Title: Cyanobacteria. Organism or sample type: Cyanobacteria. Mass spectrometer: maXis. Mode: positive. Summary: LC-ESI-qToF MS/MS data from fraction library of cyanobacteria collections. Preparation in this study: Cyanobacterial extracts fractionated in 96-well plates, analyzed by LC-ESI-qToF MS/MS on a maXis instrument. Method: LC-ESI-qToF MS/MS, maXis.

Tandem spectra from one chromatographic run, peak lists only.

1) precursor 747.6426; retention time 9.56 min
m/z 744.5068: 100.0
m/z 745.4995: 93.1
m/z 745.5823: 89.6
m/z 711.3813: 87.9
m/z 265.0933: 86.2
m/z 412.3371: 84.4
m/z 646.7490: 84.4
m/z 427.2101: 82.7
m/z 745.2511: 79.3
m/z 318.0655: 77.6

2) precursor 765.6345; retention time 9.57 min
m/z 512.2949: 100.0
m/z 337.2654: 96.7
m/z 763.5052: 93.5
m/z 495.2885: 82.6
m/z 513.3029: 79.3
m/z 496.2926: 73.9
m/z 313.2712: 72.8
m/z 511.2909: 60.9
m/z 375.9676: 58.7
m/z 661.3807: 58.7

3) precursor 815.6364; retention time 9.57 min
m/z 747.5306: 100.0
m/z 184.0712: 61.1
m/z 227.2000: 47.7
m/z 813.5320: 39.6
m/z 748.5267: 34.3
m/z 813.4942: 34.3
m/z 133.1027: 33.7
m/z 186.0781: 32.6
m/z 590.4677: 32.0
m/z 596.3964: 31.4

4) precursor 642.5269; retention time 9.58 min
m/z 640.4482: 100.0
m/z 639.9476: 81.1
m/z 640.9468: 51.3
m/z 631.4366: 37.1
m/z 631.9161: 31.1
m/z 639.4014: 30.3
m/z 500.3324: 19.7
m/z 642.5345: 17.9
m/z 523.8033: 15.8
m/z 519.3560: 15.3

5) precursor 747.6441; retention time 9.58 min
m/z 299.1027: 100.0
m/z 385.2977: 98.8
m/z 745.4241: 88.8
m/z 676.9382: 73.8
m/z 392.2899: 71.3
m/z 745.8211: 71.3
m/z 642.4265: 67.5
m/z 439.8356: 66.3
m/z 183.1690: 65.0
m/z 305.1674: 65.0

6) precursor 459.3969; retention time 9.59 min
m/z 424.7629: 100.0
m/z 444.3546: 90.6
m/z 154.0906: 84.9
m/z 166.0528: 84.9
m/z 401.3439: 84.9
m/z 317.2751: 83.0
m/z 393.2128: 83.0
m/z 414.3000: 83.0
m/z 139.0499: 81.1
m/z 410.3279: 81.1

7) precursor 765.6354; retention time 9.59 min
m/z 495.2927: 100.0
m/z 496.2887: 71.3
m/z 523.5956: 67.1
m/z 493.1381: 65.0
m/z 226.9447: 62.9
m/z 763.4983: 57.3
m/z 603.4711: 51.1
m/z 313.2701: 47.6
m/z 201.1134: 44.8
m/z 496.3775: 44.8

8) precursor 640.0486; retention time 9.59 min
m/z 597.4185: 100.0
m/z 637.4119: 90.5
m/z 547.4005: 67.9
m/z 125.0996: 59.5
m/z 353.2141: 59.5
m/z 482.3815: 59.5
m/z 638.4011: 58.3
m/z 203.0449: 57.1
m/z 631.9167: 57.1
m/z 223.1393: 56.0

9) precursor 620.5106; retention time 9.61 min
m/z 617.9363: 100.0
m/z 617.4063: 83.4
m/z 618.9324: 77.5
m/z 618.4327: 70.3
m/z 617.4622: 47.1
m/z 284.1890: 42.0
m/z 178.9570: 41.3
m/z 609.4258: 41.3
m/z 125.1321: 38.4
m/z 447.4010: 37.7

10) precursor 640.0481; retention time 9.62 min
m/z 597.4108: 100.0
m/z 361.1080: 91.5
m/z 340.1718: 88.7
m/z 638.3806: 81.7
m/z 163.0737: 77.5
m/z 637.9640: 77.5
m/z 503.3434: 76.1
m/z 637.4007: 76.1
m/z 314.2763: 70.4
m/z 617.4036: 69.0

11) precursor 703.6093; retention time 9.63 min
m/z 701.3851: 100.0
m/z 552.0139: 98.3
m/z 461.2574: 96.6
m/z 198.0458: 94.9
m/z 498.9034: 94.9
m/z 155.1047: 93.1
m/z 437.2177: 89.6
m/z 423.2337: 88.0
m/z 672.4399: 88.0
m/z 621.4027: 86.2

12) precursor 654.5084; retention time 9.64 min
m/z 620.4075: 100.0
m/z 620.9095: 65.0
m/z 621.4130: 24.3
m/z 651.4286: 14.3
m/z 621.9158: 12.2
m/z 651.4988: 9.0
m/z 296.1027: 7.7
m/z 647.2499: 7.5
m/z 301.2477: 7.2
m/z 622.4216: 7.2

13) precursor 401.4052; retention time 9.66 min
m/z 384.3298: 100.0
m/z 149.0982: 92.5
m/z 399.2462: 92.5
m/z 119.0880: 80.2
m/z 307.1573: 74.5
m/z 365.3159: 69.8
m/z 383.3356: 65.1
m/z 171.1177: 61.3
m/z 135.1173: 52.8
m/z 137.1288: 51.9

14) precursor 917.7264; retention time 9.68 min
m/z 639.2826: 100.0
m/z 579.2576: 91.4
m/z 580.2599: 50.0
m/z 551.2584: 46.4
m/z 640.2874: 43.5
m/z 581.2817: 29.3
m/z 504.2406: 27.8
m/z 565.2401: 27.1
m/z 607.2576: 25.3
m/z 781.5029: 25.0

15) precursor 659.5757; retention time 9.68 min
m/z 621.4249: 100.0
m/z 657.4340: 98.7
m/z 657.3672: 87.8
m/z 385.7193: 85.2
m/z 554.3594: 82.4
m/z 521.3510: 75.7
m/z 415.1183: 74.3
m/z 189.1283: 73.0
m/z 363.0768: 73.0
m/z 302.0983: 68.9

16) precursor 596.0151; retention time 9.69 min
m/z 588.3976: 100.0
m/z 587.4056: 89.3
m/z 461.2617: 78.6
m/z 358.7783: 73.8
m/z 594.3684: 71.4
m/z 591.4599: 67.8
m/z 400.2878: 65.5
m/z 210.1164: 64.3
m/z 375.2082: 64.3
m/z 357.9796: 63.1

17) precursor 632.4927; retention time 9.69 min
m/z 598.3954: 100.0
m/z 598.8974: 95.2
m/z 599.4001: 45.6
m/z 599.9016: 17.2
m/z 630.4413: 14.9
m/z 226.9593: 12.1
m/z 629.4373: 11.9
m/z 501.3174: 8.8
m/z 630.5079: 7.7
m/z 362.9262: 7.3

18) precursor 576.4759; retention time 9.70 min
m/z 574.4066: 100.0
m/z 573.9054: 53.2
m/z 573.3967: 39.3
m/z 565.8896: 38.9
m/z 565.3817: 36.9
m/z 133.0852: 36.1
m/z 574.8957: 34.5
m/z 573.4920: 33.3
m/z 574.3574: 31.3
m/z 347.1893: 30.5

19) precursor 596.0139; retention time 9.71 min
m/z 587.4108: 100.0
m/z 594.4321: 93.4
m/z 587.9263: 86.8
m/z 128.0596: 70.3
m/z 210.1103: 60.5
m/z 401.3327: 60.5
m/z 288.1721: 57.2
m/z 529.3253: 57.2
m/z 255.1261: 56.1
m/z 592.6285: 54.9

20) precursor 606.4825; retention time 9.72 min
m/z 576.3831: 100.0
m/z 576.8864: 43.7
m/z 275.2051: 19.4
m/z 501.3239: 17.7
m/z 317.2166: 13.9
m/z 577.3747: 12.8
m/z 585.4498: 12.6
m/z 153.0896: 12.4
m/z 604.1899: 12.4
m/z 281.2484: 11.9

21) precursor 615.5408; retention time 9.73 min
m/z 613.4454: 100.0
m/z 584.3638: 54.8
m/z 613.8746: 40.6
m/z 576.8945: 38.0
m/z 613.3337: 34.2
m/z 336.0961: 33.5
m/z 167.0779: 32.2
m/z 578.4043: 32.2
m/z 150.0273: 31.6
m/z 220.9276: 31.6

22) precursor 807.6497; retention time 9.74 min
m/z 805.5068: 100.0
m/z 497.3087: 58.9
m/z 771.9761: 41.1
m/z 621.3542: 36.1
m/z 373.1115: 30.6
m/z 553.3081: 30.1
m/z 593.3375: 28.8
m/z 484.2243: 26.0
m/z 580.3351: 25.6
m/z 447.3978: 24.6

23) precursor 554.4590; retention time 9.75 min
m/z 552.8811: 100.0
m/z 551.3962: 97.2
m/z 552.3864: 83.3
m/z 417.2301: 75.0
m/z 543.3564: 67.6
m/z 551.3555: 57.4
m/z 518.3434: 55.5
m/z 274.1086: 54.6
m/z 199.1260: 51.8
m/z 188.0984: 50.0

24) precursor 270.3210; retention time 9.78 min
m/z 109.1044: 100.0
m/z 142.1291: 93.4
m/z 171.0987: 91.3
m/z 146.1187: 86.9
m/z 140.1055: 76.1

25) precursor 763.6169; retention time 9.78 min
m/z 496.2900: 100.0
m/z 427.1077: 98.1
m/z 495.2851: 95.5
m/z 428.1116: 80.9
m/z 493.1359: 60.0
m/z 409.1021: 53.6
m/z 717.3983: 53.6
m/z 522.5961: 50.9
m/z 523.5944: 50.9
m/z 727.4538: 49.1

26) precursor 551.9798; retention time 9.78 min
m/z 543.3762: 100.0
m/z 518.8462: 93.2
m/z 417.7256: 85.2
m/z 311.2967: 82.9
m/z 210.1099: 80.6
m/z 543.8782: 77.3
m/z 522.6517: 72.7
m/z 402.2973: 65.9
m/z 445.0512: 65.9
m/z 471.3222: 63.6

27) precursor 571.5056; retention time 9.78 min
m/z 259.1271: 100.0
m/z 568.0262: 86.1
m/z 174.1394: 84.6
m/z 276.1484: 83.0
m/z 289.1817: 83.0
m/z 347.0959: 81.5
m/z 430.1568: 81.5
m/z 341.2040: 80.0
m/z 311.2567: 78.5
m/z 215.1473: 75.4

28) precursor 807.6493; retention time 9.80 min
m/z 313.2744: 100.0
m/z 705.4194: 89.9
m/z 567.3126: 83.7
m/z 771.9935: 62.8
m/z 497.3157: 58.9
m/z 767.3026: 53.5
m/z 495.2925: 50.4
m/z 498.3021: 50.4
m/z 637.3987: 49.6
m/z 242.1236: 45.7

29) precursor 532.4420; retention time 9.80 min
m/z 530.3887: 100.0
m/z 180.0795: 82.2
m/z 210.1157: 78.1
m/z 207.1006: 76.7
m/z 175.1335: 75.3
m/z 158.9628: 74.0
m/z 402.3053: 71.2
m/z 336.1356: 69.9
m/z 236.0497: 68.5
m/z 254.0619: 67.1

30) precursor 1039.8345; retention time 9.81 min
m/z 783.4285: 100.0
m/z 226.9524: 73.6
m/z 1021.6589: 62.8
m/z 146.1066: 52.1
m/z 591.4342: 52.1
m/z 1037.6442: 48.6
m/z 197.1008: 45.0
m/z 587.5178: 42.9
m/z 344.6644: 41.4
m/z 471.2346: 41.4

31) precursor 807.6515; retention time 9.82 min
m/z 719.4303: 100.0
m/z 720.4366: 54.7
m/z 495.2924: 52.1
m/z 497.3024: 49.8
m/z 185.0441: 49.5
m/z 313.2743: 46.3
m/z 301.0867: 39.5
m/z 567.3132: 39.5
m/z 790.5092: 36.3
m/z 705.4166: 33.7

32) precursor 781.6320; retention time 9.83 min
m/z 567.3127: 100.0
m/z 357.1493: 23.8
m/z 568.3177: 20.4
m/z 651.3690: 17.5
m/z 495.2888: 16.0
m/z 431.3112: 10.3
m/z 779.4604: 10.3
m/z 507.3582: 9.6
m/z 640.3696: 9.1
m/z 183.0962: 9.0

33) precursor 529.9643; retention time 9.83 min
m/z 527.3887: 100.0
m/z 528.3929: 45.8
m/z 521.3670: 26.7
m/z 521.8620: 21.8
m/z 298.1661: 7.7
m/z 254.1403: 7.3
m/z 232.1277: 6.8
m/z 47.9185: 6.7
m/z 336.2668: 6.7
m/z 472.2859: 6.6

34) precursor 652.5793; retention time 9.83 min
m/z 634.4653: 100.0
m/z 319.2240: 39.3
m/z 635.4661: 38.1
m/z 649.4325: 35.1
m/z 353.1429: 34.5
m/z 602.7659: 33.3
m/z 386.2433: 32.1
m/z 613.4318: 32.1
m/z 368.2411: 30.9
m/z 532.8461: 30.9

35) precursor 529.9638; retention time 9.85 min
m/z 527.3887: 100.0
m/z 521.3688: 36.5
m/z 528.3881: 32.2
m/z 521.8523: 31.0
m/z 254.0619: 17.4
m/z 526.4849: 17.4
m/z 276.1485: 17.1
m/z 298.1787: 17.1
m/z 210.1151: 16.2
m/z 527.5082: 15.6

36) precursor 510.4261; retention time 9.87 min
m/z 508.5788: 100.0
m/z 499.3461: 38.1
m/z 499.8482: 30.8
m/z 508.3640: 30.8
m/z 117.0925: 19.3
m/z 373.2072: 19.3
m/z 254.1340: 17.4
m/z 490.3788: 15.9
m/z 500.3590: 15.5
m/z 374.2154: 15.1

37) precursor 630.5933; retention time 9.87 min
m/z 613.4737: 100.0
m/z 612.4821: 87.6
m/z 310.2368: 74.6
m/z 118.0512: 61.7
m/z 364.2733: 54.5
m/z 594.4820: 50.0
m/z 285.2615: 49.3
m/z 396.2770: 46.7
m/z 265.2320: 46.1
m/z 284.2520: 40.9

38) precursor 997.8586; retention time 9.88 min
m/z 485.2758: 100.0
m/z 381.2389: 91.1
m/z 791.5281: 89.9
m/z 534.1987: 70.9
m/z 708.4147: 70.9
m/z 966.6137: 70.9
m/z 521.1025: 64.6
m/z 522.5884: 62.0
m/z 159.1162: 60.8
m/z 217.1577: 60.8

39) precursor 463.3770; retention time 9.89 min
m/z 417.2597: 100.0
m/z 461.3314: 65.8
m/z 431.2729: 61.4
m/z 242.2817: 60.5
m/z 354.0755: 58.8
m/z 461.3717: 56.2
m/z 418.2734: 53.5
m/z 293.0913: 51.8
m/z 309.3749: 50.9
m/z 413.6691: 48.2

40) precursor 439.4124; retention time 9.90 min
m/z 437.2375: 100.0
m/z 189.1660: 94.0
m/z 401.1928: 85.0
m/z 205.1580: 66.0
m/z 171.1171: 62.0
m/z 133.1076: 59.0
m/z 183.1126: 59.0
m/z 243.1220: 59.0
m/z 137.0975: 58.0
m/z 193.1841: 54.0

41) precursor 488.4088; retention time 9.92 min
m/z 486.2987: 100.0
m/z 477.3391: 72.6
m/z 485.3643: 69.6
m/z 477.8335: 59.3
m/z 351.1890: 43.0
m/z 210.1026: 41.5
m/z 260.2430: 40.0
m/z 220.9301: 37.0
m/z 302.2004: 37.0
m/z 298.1682: 36.3

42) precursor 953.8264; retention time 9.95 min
m/z 292.2191: 100.0
m/z 519.3446: 100.0
m/z 269.1755: 96.5
m/z 792.5250: 96.5
m/z 197.1174: 93.0
m/z 176.9764: 87.7
m/z 365.1806: 87.7
m/z 949.7257: 87.7
m/z 179.0740: 84.2
m/z 226.9521: 82.5

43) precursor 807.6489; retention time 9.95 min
m/z 805.5041: 100.0
m/z 679.3970: 97.6
m/z 313.2705: 70.1
m/z 497.3080: 65.9
m/z 314.2707: 58.7
m/z 789.5128: 56.3
m/z 563.4632: 55.7
m/z 325.2368: 51.5
m/z 569.3387: 48.5
m/z 495.2881: 44.3

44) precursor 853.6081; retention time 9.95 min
m/z 583.2508: 100.0
m/z 851.4523: 52.1
m/z 597.2221: 36.1
m/z 270.9857: 30.5
m/z 589.4714: 30.5
m/z 851.5777: 30.1
m/z 628.4569: 29.4
m/z 314.2797: 29.0
m/z 226.9543: 26.8
m/z 781.4991: 24.5

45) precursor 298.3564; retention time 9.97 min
m/z 184.8849: 100.0
m/z 143.1082: 39.3
m/z 151.1478: 32.3
m/z 283.1935: 31.6
m/z 257.2461: 29.7
m/z 283.1601: 29.7
m/z 265.2558: 29.0
m/z 247.1190: 27.1
m/z 221.1461: 26.4
m/z 226.2205: 26.4

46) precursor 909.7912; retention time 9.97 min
m/z 522.5963: 100.0
m/z 905.5969: 97.0
m/z 906.7738: 86.6
m/z 349.2235: 85.1
m/z 373.0529: 82.1
m/z 226.9514: 80.6
m/z 483.3479: 79.1
m/z 278.1627: 77.6
m/z 307.2637: 76.1
m/z 151.1111: 74.6

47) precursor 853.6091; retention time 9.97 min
m/z 851.4524: 100.0
m/z 583.2479: 68.1
m/z 315.1899: 41.8
m/z 494.5624: 29.7
m/z 588.4683: 29.3
m/z 570.3287: 27.7
m/z 850.5345: 27.0
m/z 628.4519: 26.6
m/z 850.5965: 24.3
m/z 353.2627: 24.0

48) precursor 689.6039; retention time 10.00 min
m/z 467.3807: 100.0
m/z 686.4335: 85.5
m/z 449.2892: 51.5
m/z 155.1037: 49.3
m/z 687.5084: 49.3
m/z 447.2623: 48.5
m/z 601.4125: 47.8
m/z 392.2628: 44.9
m/z 448.2762: 41.3
m/z 686.4730: 39.9

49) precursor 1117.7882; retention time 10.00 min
m/z 1115.5956: 100.0
m/z 1052.6584: 22.6
m/z 683.3652: 22.0
m/z 459.3760: 20.5
m/z 522.5994: 19.9
m/z 362.9201: 19.6
m/z 226.9479: 19.3
m/z 685.3395: 19.3
m/z 1051.6890: 19.3
m/z 440.2411: 18.0

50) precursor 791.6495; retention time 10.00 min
m/z 789.5166: 100.0
m/z 495.2954: 61.4
m/z 539.2877: 52.4
m/z 313.2726: 50.8
m/z 314.2697: 42.9
m/z 509.2681: 34.7
m/z 514.4107: 31.9
m/z 521.3117: 29.1
m/z 652.4166: 29.1
m/z 373.1880: 26.0

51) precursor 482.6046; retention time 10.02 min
m/z 480.5473: 100.0
m/z 201.1111: 8.1
m/z 313.2719: 7.7
m/z 454.8062: 6.9
m/z 463.3414: 6.9
m/z 477.3511: 6.9
m/z 336.9899: 6.5
m/z 389.4770: 6.4
m/z 480.3488: 6.4
m/z 336.2524: 6.2

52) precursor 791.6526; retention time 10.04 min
m/z 789.5092: 100.0
m/z 511.2802: 46.9
m/z 495.2918: 43.8
m/z 521.2985: 40.4
m/z 539.2885: 32.2
m/z 537.3011: 28.2
m/z 514.4017: 25.2
m/z 313.2719: 24.6
m/z 693.4248: 22.0
m/z 258.1379: 17.2

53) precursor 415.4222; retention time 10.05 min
m/z 413.2671: 100.0
m/z 159.1116: 44.9
m/z 147.1161: 41.8
m/z 397.3461: 35.4
m/z 137.1298: 33.1
m/z 163.1144: 30.4
m/z 175.1071: 27.0
m/z 237.2402: 24.3
m/z 379.3378: 24.0
m/z 252.2821: 22.4

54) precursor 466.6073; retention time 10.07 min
m/z 463.3362: 100.0
m/z 161.1328: 82.4
m/z 261.1234: 80.9
m/z 223.0262: 79.4
m/z 183.1366: 73.5
m/z 226.2504: 72.0
m/z 355.2253: 72.0
m/z 387.1122: 67.6
m/z 397.6924: 67.6
m/z 377.9811: 66.2

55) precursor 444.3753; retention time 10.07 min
m/z 333.1925: 100.0
m/z 306.8920: 90.6
m/z 377.3315: 69.3
m/z 427.3543: 69.3
m/z 226.9466: 66.6
m/z 203.1872: 65.3
m/z 234.0086: 65.3
m/z 405.3965: 65.3
m/z 293.1145: 64.0
m/z 424.3692: 64.0

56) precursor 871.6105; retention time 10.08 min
m/z 869.4653: 100.0
m/z 767.3654: 69.3
m/z 768.3644: 50.4
m/z 583.2534: 44.8
m/z 867.6277: 23.7
m/z 807.5356: 20.2
m/z 769.3564: 19.7
m/z 270.9811: 17.9
m/z 584.2513: 17.9
m/z 756.3647: 16.0

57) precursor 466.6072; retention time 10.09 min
m/z 463.3448: 100.0
m/z 463.8013: 89.2
m/z 464.3410: 80.0
m/z 264.9290: 76.9
m/z 355.2934: 72.3
m/z 441.7541: 70.8
m/z 128.0595: 69.2
m/z 464.4177: 69.2
m/z 242.2786: 67.7
m/z 455.8259: 67.7

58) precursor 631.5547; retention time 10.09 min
m/z 501.3169: 100.0
m/z 207.0971: 71.1
m/z 226.9475: 50.8
m/z 362.9213: 36.4
m/z 430.9145: 35.8
m/z 629.4150: 32.9
m/z 208.1045: 32.4
m/z 317.2042: 32.4
m/z 425.4078: 32.4
m/z 594.4706: 31.8

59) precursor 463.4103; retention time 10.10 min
m/z 461.3504: 100.0
m/z 463.4129: 99.1
m/z 460.3862: 55.8
m/z 460.3364: 47.8
m/z 157.1043: 46.0
m/z 257.1580: 46.0
m/z 195.0613: 45.1
m/z 152.0890: 43.4
m/z 148.0908: 41.6
m/z 236.0990: 41.6

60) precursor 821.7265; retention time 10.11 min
m/z 739.4622: 100.0
m/z 817.6302: 88.1
m/z 226.9487: 77.4
m/z 581.4705: 77.4
m/z 818.5453: 67.7
m/z 289.1524: 65.6
m/z 731.5180: 64.5
m/z 819.6294: 63.4
m/z 818.6659: 61.3
m/z 507.3792: 60.2

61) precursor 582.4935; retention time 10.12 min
m/z 237.1887: 100.0
m/z 207.0808: 92.3
m/z 372.3119: 86.1
m/z 182.9956: 80.0
m/z 174.9283: 78.5
m/z 402.7010: 78.5
m/z 215.0513: 76.9
m/z 474.8070: 76.9
m/z 447.3510: 75.4
m/z 562.4724: 72.3

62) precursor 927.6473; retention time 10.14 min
m/z 925.5062: 100.0
m/z 669.2566: 20.6
m/z 671.2576: 17.7
m/z 683.3351: 15.2
m/z 845.5642: 12.9
m/z 923.0198: 12.8
m/z 393.2966: 11.9
m/z 265.1382: 11.7
m/z 686.3485: 11.6
m/z 533.3410: 10.3

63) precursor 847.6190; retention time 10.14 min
m/z 587.4631: 100.0
m/z 813.4745: 96.5
m/z 777.5706: 60.1
m/z 814.4869: 50.6
m/z 829.4781: 36.4
m/z 583.2540: 35.3
m/z 816.4981: 34.9
m/z 393.2960: 31.8
m/z 603.4583: 27.3
m/z 778.5756: 25.2

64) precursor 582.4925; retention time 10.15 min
m/z 135.0155: 100.0
m/z 557.2931: 98.4
m/z 255.0498: 96.9
m/z 504.3538: 87.5
m/z 227.1138: 81.3
m/z 290.1153: 81.3
m/z 311.2639: 81.3
m/z 456.1234: 81.3
m/z 325.2350: 79.7
m/z 477.1517: 79.7

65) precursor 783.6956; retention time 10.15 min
m/z 393.2966: 100.0
m/z 413.2647: 57.1
m/z 394.2995: 27.5
m/z 414.2675: 16.9
m/z 301.1406: 5.7
m/z 395.3025: 4.7
m/z 415.2722: 2.8
m/z 779.5685: 1.5
m/z 189.0158: 1.3
m/z 302.1429: 1.3

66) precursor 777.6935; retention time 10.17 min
m/z 393.2969: 100.0
m/z 413.2644: 57.8
m/z 301.1418: 6.5
m/z 495.2953: 6.4
m/z 372.3201: 5.8
m/z 763.5846: 5.8
m/z 128.9643: 5.7
m/z 325.1293: 5.7
m/z 437.3487: 5.5
m/z 669.4290: 5.5

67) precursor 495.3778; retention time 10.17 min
m/z 226.9491: 100.0
m/z 270.3090: 73.0
m/z 492.5476: 56.8
m/z 480.7800: 51.4
m/z 268.2966: 49.6
m/z 205.2638: 48.6
m/z 123.0649: 47.8
m/z 414.2700: 47.8
m/z 493.5450: 47.8
m/z 492.4038: 46.0

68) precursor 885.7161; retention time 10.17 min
m/z 495.2993: 100.0
m/z 413.2658: 39.8
m/z 494.5645: 37.8
m/z 496.3024: 29.9
m/z 495.5690: 15.3
m/z 414.2692: 6.9
m/z 591.2601: 6.5
m/z 497.3080: 6.4
m/z 609.2650: 5.3
m/z 301.1405: 4.4

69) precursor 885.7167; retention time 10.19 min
m/z 495.2992: 100.0
m/z 494.5650: 82.2
m/z 495.5643: 57.1
m/z 413.2655: 49.4
m/z 496.3027: 37.3
m/z 591.2626: 32.5
m/z 609.2665: 25.5
m/z 608.2675: 21.1
m/z 457.3599: 18.7
m/z 531.2349: 18.7

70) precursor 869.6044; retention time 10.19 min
m/z 767.3627: 100.0
m/z 768.3661: 61.6
m/z 413.2640: 35.3
m/z 482.5276: 34.0
m/z 583.2496: 31.2
m/z 584.2662: 28.6
m/z 480.5503: 28.1
m/z 769.3643: 24.4
m/z 613.4802: 23.0
m/z 495.3041: 22.8

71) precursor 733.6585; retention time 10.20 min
m/z 447.2196: 100.0
m/z 393.2996: 87.4
m/z 413.2639: 87.4
m/z 729.4323: 86.0
m/z 731.4430: 86.0
m/z 274.9698: 70.9
m/z 418.1417: 65.8
m/z 513.8011: 65.8
m/z 141.0520: 62.0
m/z 495.5628: 62.0

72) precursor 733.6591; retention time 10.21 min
m/z 226.9457: 100.0
m/z 731.4840: 85.0
m/z 522.6108: 84.0
m/z 729.5974: 78.0
m/z 430.9130: 70.0
m/z 730.5955: 70.0
m/z 494.5586: 68.0
m/z 498.3722: 67.0
m/z 514.2664: 66.0
m/z 731.5770: 66.0

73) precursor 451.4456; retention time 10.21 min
m/z 413.2666: 100.0
m/z 390.1019: 16.3
m/z 432.3972: 15.1
m/z 219.1327: 14.3
m/z 413.4260: 14.0
m/z 109.0650: 13.8
m/z 256.2641: 12.8
m/z 397.1772: 12.8
m/z 449.3632: 12.5
m/z 229.0702: 12.0

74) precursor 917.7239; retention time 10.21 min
m/z 639.2783: 100.0
m/z 579.2589: 78.9
m/z 580.2599: 49.6
m/z 565.2430: 40.2
m/z 640.2822: 35.0
m/z 621.2679: 30.2
m/z 552.2700: 26.6
m/z 523.6005: 26.1
m/z 551.2627: 22.2
m/z 915.5911: 21.1

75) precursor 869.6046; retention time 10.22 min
m/z 767.3624: 100.0
m/z 768.3618: 43.5
m/z 583.2496: 33.7
m/z 769.3555: 25.5
m/z 584.2544: 16.0
m/z 511.1262: 15.8
m/z 839.4918: 15.3
m/z 739.3704: 14.2
m/z 851.4542: 13.6
m/z 413.2734: 11.9

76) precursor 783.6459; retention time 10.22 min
m/z 373.1085: 100.0
m/z 301.0856: 97.4
m/z 497.3047: 83.4
m/z 385.1770: 75.3
m/z 569.3235: 52.8
m/z 393.2916: 49.2
m/z 781.5104: 46.6
m/z 653.3867: 45.6
m/z 695.4273: 35.8
m/z 189.0958: 30.6

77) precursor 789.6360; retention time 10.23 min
m/z 785.5234: 100.0
m/z 495.2915: 69.1
m/z 521.3070: 57.8
m/z 786.5301: 55.8
m/z 317.2105: 47.8
m/z 539.2925: 46.6
m/z 236.1504: 34.2
m/z 510.2705: 30.9
m/z 787.0388: 30.5
m/z 613.4779: 29.3

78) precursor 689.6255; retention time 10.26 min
m/z 687.4676: 100.0
m/z 559.3618: 82.0
m/z 560.3570: 40.6
m/z 378.1439: 33.7
m/z 333.1651: 29.1
m/z 459.2818: 28.7
m/z 687.3367: 27.6
m/z 138.0287: 25.7
m/z 237.2160: 23.4
m/z 687.8641: 21.1

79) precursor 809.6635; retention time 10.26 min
m/z 807.5253: 100.0
m/z 563.4583: 57.3
m/z 495.2899: 27.8
m/z 708.4391: 26.0
m/z 497.3012: 25.8
m/z 325.2299: 23.7
m/z 679.3965: 21.2
m/z 681.4200: 20.8
m/z 313.2746: 20.0
m/z 807.5919: 16.7

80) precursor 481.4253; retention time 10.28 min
m/z 254.2822: 100.0
m/z 226.2507: 58.2
m/z 464.5139: 36.1
m/z 434.2907: 34.8
m/z 331.0727: 34.2
m/z 255.2859: 31.6
m/z 258.2793: 31.6
m/z 390.1648: 30.4
m/z 371.2835: 29.8

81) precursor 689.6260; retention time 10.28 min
m/z 687.4755: 100.0
m/z 687.9808: 89.4
m/z 687.4192: 82.3
m/z 664.0721: 71.8
m/z 559.3566: 70.6
m/z 607.8243: 67.0
m/z 411.3003: 65.9
m/z 545.8378: 65.9
m/z 686.9559: 65.9
m/z 191.8560: 64.7

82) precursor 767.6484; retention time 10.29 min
m/z 497.3032: 100.0
m/z 587.4545: 89.2
m/z 498.3162: 87.1
m/z 511.2841: 84.9
m/z 765.5091: 80.6
m/z 293.1353: 66.2
m/z 226.9545: 64.0
m/z 634.8672: 55.4
m/z 588.4744: 54.7
m/z 325.2328: 51.1

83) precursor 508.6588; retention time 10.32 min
m/z 506.5687: 100.0
m/z 166.0891: 69.4
m/z 296.3300: 64.2
m/z 384.7089: 60.0
m/z 226.9639: 58.9
m/z 391.7589: 55.8
m/z 348.8563: 54.7
m/z 230.0413: 52.6
m/z 478.5396: 51.6
m/z 173.0465: 50.5

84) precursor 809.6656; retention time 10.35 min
m/z 807.5229: 100.0
m/z 373.1078: 62.9
m/z 563.4658: 58.5
m/z 385.1831: 34.9
m/z 455.1820: 34.5
m/z 791.5272: 31.6
m/z 567.3128: 28.4
m/z 469.2020: 27.2
m/z 301.0893: 26.6
m/z 495.2887: 26.6

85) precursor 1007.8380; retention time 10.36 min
m/z 751.4293: 100.0
m/z 522.6073: 70.5
m/z 752.4408: 70.5
m/z 494.5560: 62.8
m/z 621.9669: 57.1
m/z 419.2405: 51.4
m/z 1005.6286: 49.5
m/z 139.0712: 47.6
m/z 188.9754: 47.6
m/z 227.1586: 46.7

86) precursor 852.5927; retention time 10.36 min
m/z 583.2506: 100.0
m/z 595.2186: 40.6
m/z 681.4116: 32.5
m/z 783.5131: 32.5
m/z 466.5383: 30.7
m/z 527.2817: 30.7
m/z 226.9516: 29.7
m/z 784.5339: 29.2
m/z 265.1265: 28.3
m/z 259.1851: 27.8

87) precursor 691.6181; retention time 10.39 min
m/z 689.5079: 100.0
m/z 449.2845: 69.5
m/z 311.1516: 67.7
m/z 337.1595: 45.3
m/z 587.3914: 39.0
m/z 688.4850: 33.6
m/z 463.2911: 31.8
m/z 601.3847: 31.8
m/z 588.3964: 31.4
m/z 519.3707: 30.9

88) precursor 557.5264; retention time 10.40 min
m/z 555.3821: 100.0
m/z 280.0782: 37.8
m/z 233.1134: 34.9
m/z 264.0884: 32.4
m/z 282.0468: 27.7
m/z 352.8997: 27.7
m/z 357.1441: 27.7
m/z 282.0901: 23.4
m/z 281.1017: 21.9
m/z 283.1005: 20.5

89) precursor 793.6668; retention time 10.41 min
m/z 791.5247: 100.0
m/z 665.3842: 74.7
m/z 790.5167: 61.5
m/z 511.2860: 40.8
m/z 660.7986: 39.1
m/z 523.3235: 37.4
m/z 313.2636: 35.0
m/z 539.3184: 33.9
m/z 495.3143: 31.6
m/z 510.3156: 31.6

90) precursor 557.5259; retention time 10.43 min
m/z 555.3761: 100.0
m/z 514.3479: 89.6
m/z 554.3725: 72.5
m/z 236.0524: 62.6
m/z 233.1138: 56.6
m/z 352.8060: 55.0
m/z 554.8704: 53.8
m/z 284.2950: 42.9
m/z 282.0941: 36.8
m/z 280.0785: 29.1

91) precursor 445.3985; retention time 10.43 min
m/z 443.2195: 100.0
m/z 443.3056: 100.0
m/z 257.2221: 79.7
m/z 259.0317: 78.0
m/z 289.1596: 76.3
m/z 365.3112: 76.3
m/z 231.2079: 72.9
m/z 405.3176: 69.5
m/z 159.1288: 67.8
m/z 195.0976: 66.1

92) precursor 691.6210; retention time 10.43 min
m/z 689.5020: 100.0
m/z 449.2866: 72.8
m/z 450.2911: 60.8
m/z 463.2987: 49.3
m/z 549.3779: 44.0
m/z 211.0543: 38.8
m/z 519.3665: 36.4
m/z 324.1504: 32.1
m/z 477.3122: 32.1
m/z 506.3674: 29.7

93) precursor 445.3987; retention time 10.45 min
m/z 170.0788: 100.0
m/z 443.3455: 78.5
m/z 315.1847: 72.6
m/z 345.0941: 67.8
m/z 212.0853: 64.3
m/z 270.2419: 63.1
m/z 242.9227: 58.3
m/z 226.9612: 54.8
m/z 134.0578: 53.5
m/z 192.1707: 52.4

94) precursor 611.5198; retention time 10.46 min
m/z 609.4855: 100.0
m/z 608.3939: 80.2
m/z 197.0902: 74.4
m/z 608.5274: 72.1
m/z 608.8884: 68.6
m/z 609.9617: 67.4
m/z 226.9597: 66.3
m/z 264.2043: 62.8
m/z 385.2402: 62.8
m/z 317.2265: 61.6

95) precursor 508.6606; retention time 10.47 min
m/z 470.3609: 100.0
m/z 506.3797: 61.1
m/z 254.2794: 53.5
m/z 470.5118: 49.3
m/z 491.3739: 41.0
m/z 109.1027: 38.2
m/z 215.1655: 37.5
m/z 489.4411: 36.8
m/z 281.1587: 36.1
m/z 311.2852: 31.9

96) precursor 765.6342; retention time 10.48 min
m/z 497.3059: 100.0
m/z 509.2658: 80.1
m/z 763.4819: 42.4
m/z 589.4892: 38.5
m/z 229.1428: 38.1
m/z 226.9467: 35.1
m/z 291.1959: 35.1
m/z 762.4617: 34.2
m/z 498.3062: 32.9
m/z 413.2641: 30.7

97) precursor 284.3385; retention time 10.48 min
m/z 249.1883: 100.0
m/z 266.2715: 98.0
m/z 234.8956: 91.9
m/z 282.1299: 91.9
m/z 252.1878: 87.7
m/z 238.9634: 79.6
m/z 243.8828: 79.6

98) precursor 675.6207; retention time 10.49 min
m/z 673.5044: 100.0
m/z 672.4841: 52.7
m/z 247.1693: 49.6
m/z 236.1508: 41.1
m/z 450.1544: 41.1
m/z 397.1335: 39.5
m/z 377.2640: 38.8
m/z 564.1112: 38.0
m/z 187.0953: 37.2
m/z 469.4107: 37.2

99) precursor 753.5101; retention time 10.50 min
m/z 499.1458: 100.0
m/z 497.1496: 87.3
m/z 500.1458: 25.3
m/z 321.1661: 21.8
m/z 751.5342: 19.1
m/z 237.1084: 17.6
m/z 293.1710: 17.0
m/z 193.0827: 15.4
m/z 589.4764: 13.6
m/z 577.4075: 11.6

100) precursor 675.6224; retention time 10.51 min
m/z 673.4980: 100.0
m/z 319.2164: 61.9
m/z 368.2292: 47.0
m/z 672.4844: 47.0
m/z 671.9659: 43.3
m/z 541.2529: 41.0
m/z 332.1738: 40.3
m/z 521.3828: 36.6
m/z 592.3411: 35.8
m/z 221.1104: 35.1
